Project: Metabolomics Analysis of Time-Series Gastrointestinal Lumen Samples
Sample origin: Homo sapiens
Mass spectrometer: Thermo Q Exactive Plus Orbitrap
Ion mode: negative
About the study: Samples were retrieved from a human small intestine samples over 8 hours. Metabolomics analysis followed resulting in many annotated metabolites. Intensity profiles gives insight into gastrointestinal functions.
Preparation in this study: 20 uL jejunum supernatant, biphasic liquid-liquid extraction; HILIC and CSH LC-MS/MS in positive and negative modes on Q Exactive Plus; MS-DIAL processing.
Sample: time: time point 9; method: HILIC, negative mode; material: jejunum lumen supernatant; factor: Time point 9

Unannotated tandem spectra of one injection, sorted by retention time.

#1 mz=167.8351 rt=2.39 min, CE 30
medium (5–20 %) | 167.8349
very strong (> 50 %) | 132.8661

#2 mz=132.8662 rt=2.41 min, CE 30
weak (≤ 5 %) | 51.8786 56.7282 65.5367 79.7995 81.0359 90.5012
very strong (> 50 %) | 132.8662

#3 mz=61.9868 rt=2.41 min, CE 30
very strong (> 50 %) | 61.9868

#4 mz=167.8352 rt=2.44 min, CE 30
strong (20–50 %) | 167.8352
very strong (> 50 %) | 132.8661

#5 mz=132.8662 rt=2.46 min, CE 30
weak (≤ 5 %) | 55.3890 72.4894 105.9287
very strong (> 50 %) | 132.8661

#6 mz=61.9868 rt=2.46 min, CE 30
very strong (> 50 %) | 61.9867

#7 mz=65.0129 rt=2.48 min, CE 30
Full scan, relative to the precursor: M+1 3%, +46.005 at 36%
weak (≤ 5 %) | 64.9440
very strong (> 50 %) | 65.0129

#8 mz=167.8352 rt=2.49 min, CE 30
strong (20–50 %) | 167.8351
very strong (> 50 %) | 132.8662

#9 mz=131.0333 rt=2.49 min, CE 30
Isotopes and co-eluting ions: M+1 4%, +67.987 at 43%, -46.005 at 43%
medium (5–20 %) | 73.9021 80.7328 83.4394
strong (20–50 %) | 131.0335
very strong (> 50 %) | 85.0279

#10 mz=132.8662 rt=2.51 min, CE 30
weak (≤ 5 %) | 51.4293 69.3213 72.7428 96.3379
very strong (> 50 %) | 132.8662

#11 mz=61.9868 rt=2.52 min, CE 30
very strong (> 50 %) | 61.9868

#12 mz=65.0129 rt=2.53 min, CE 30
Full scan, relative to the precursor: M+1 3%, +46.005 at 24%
weak (≤ 5 %) | 64.0051 64.9442
very strong (> 50 %) | 65.0129

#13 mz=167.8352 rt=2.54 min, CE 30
weak (≤ 5 %) | 109.0235
medium (5–20 %) | 80.0489 167.8350
very strong (> 50 %) | 132.8661

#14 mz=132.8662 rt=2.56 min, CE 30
weak (≤ 5 %) | 53.3864 54.5789 63.6353 82.1238 87.5688 102.2068
very strong (> 50 %) | 132.8661

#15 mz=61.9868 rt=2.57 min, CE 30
very strong (> 50 %) | 61.9868

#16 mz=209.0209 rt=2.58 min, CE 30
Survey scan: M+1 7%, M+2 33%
very strong (> 50 %) | 62.0266 74.0682 104.0227 121.0276 123.0546 137.0595 164.0729 204.0906

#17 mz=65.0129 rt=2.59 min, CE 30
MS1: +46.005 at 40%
weak (≤ 5 %) | 54.9269
very strong (> 50 %) | 65.0129

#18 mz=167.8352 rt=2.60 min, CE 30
strong (20–50 %) | 167.8352
very strong (> 50 %) | 132.8662

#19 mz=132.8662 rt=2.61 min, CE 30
weak (≤ 5 %) | 54.1428 65.6834 115.0022
very strong (> 50 %) | 132.8661

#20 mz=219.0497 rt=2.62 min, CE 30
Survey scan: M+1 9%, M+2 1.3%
medium (5–20 %) | 137.0226 173.0444 199.0411 206.0113
very strong (> 50 %) | 219.0467

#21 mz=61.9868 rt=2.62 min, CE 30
very strong (> 50 %) | 61.9867

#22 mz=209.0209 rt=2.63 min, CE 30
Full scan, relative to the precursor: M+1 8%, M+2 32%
strong (20–50 %) | 100.0124 192.9482
very strong (> 50 %) | 135.9417 137.0593 165.0533

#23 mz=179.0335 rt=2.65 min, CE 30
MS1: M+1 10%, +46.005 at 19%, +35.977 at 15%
strong (20–50 %) | 179.0335
very strong (> 50 %) | 135.0434

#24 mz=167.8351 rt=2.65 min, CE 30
medium (5–20 %) | 167.8351
very strong (> 50 %) | 132.8661

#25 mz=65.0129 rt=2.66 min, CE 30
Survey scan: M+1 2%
weak (≤ 5 %) | 64.0052
very strong (> 50 %) | 65.0129

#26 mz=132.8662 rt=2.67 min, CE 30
weak (≤ 5 %) | 77.6534 90.2648
very strong (> 50 %) | 132.8661

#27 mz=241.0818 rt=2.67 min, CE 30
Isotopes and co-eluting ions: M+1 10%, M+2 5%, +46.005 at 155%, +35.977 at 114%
medium (5–20 %) | 99.0436 157.0783
strong (20–50 %) | 223.1267
very strong (> 50 %) | 241.0827

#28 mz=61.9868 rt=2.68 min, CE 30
very strong (> 50 %) | 61.9868

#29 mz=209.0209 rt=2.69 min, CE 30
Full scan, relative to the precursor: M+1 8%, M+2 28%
strong (20–50 %) | 54.9109 57.8982 106.8954 165.0548
very strong (> 50 %) | 137.0598

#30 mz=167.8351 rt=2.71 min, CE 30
strong (20–50 %) | 167.8355
very strong (> 50 %) | 132.8661

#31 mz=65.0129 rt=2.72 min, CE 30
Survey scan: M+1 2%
weak (≤ 5 %) | 50.6160 52.5054 58.7765
very strong (> 50 %) | 65.0129

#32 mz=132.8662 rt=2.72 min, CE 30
weak (≤ 5 %) | 51.9545 63.0235 85.0376
very strong (> 50 %) | 132.8661

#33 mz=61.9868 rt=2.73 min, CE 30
very strong (> 50 %) | 61.9868

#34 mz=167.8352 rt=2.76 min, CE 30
medium (5–20 %) | 167.8350
very strong (> 50 %) | 132.8661

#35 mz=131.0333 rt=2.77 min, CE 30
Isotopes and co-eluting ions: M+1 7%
medium (5–20 %) | 50.7860 52.6003 63.6055 72.9306 91.3447 111.7124
very strong (> 50 %) | 87.0435

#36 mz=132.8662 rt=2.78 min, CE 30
weak (≤ 5 %) | 57.9396 88.9991
very strong (> 50 %) | 132.8661

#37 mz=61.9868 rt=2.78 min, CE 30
very strong (> 50 %) | 61.9868

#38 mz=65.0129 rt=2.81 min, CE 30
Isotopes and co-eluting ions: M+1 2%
weak (≤ 5 %) | 64.0051 64.9444
very strong (> 50 %) | 65.0129

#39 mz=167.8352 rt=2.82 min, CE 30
strong (20–50 %) | 167.8351
very strong (> 50 %) | 132.8662

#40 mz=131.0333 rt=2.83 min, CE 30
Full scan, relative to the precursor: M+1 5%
weak (≤ 5 %) | 106.0345
medium (5–20 %) | 113.0225 131.0333
very strong (> 50 %) | 87.0435
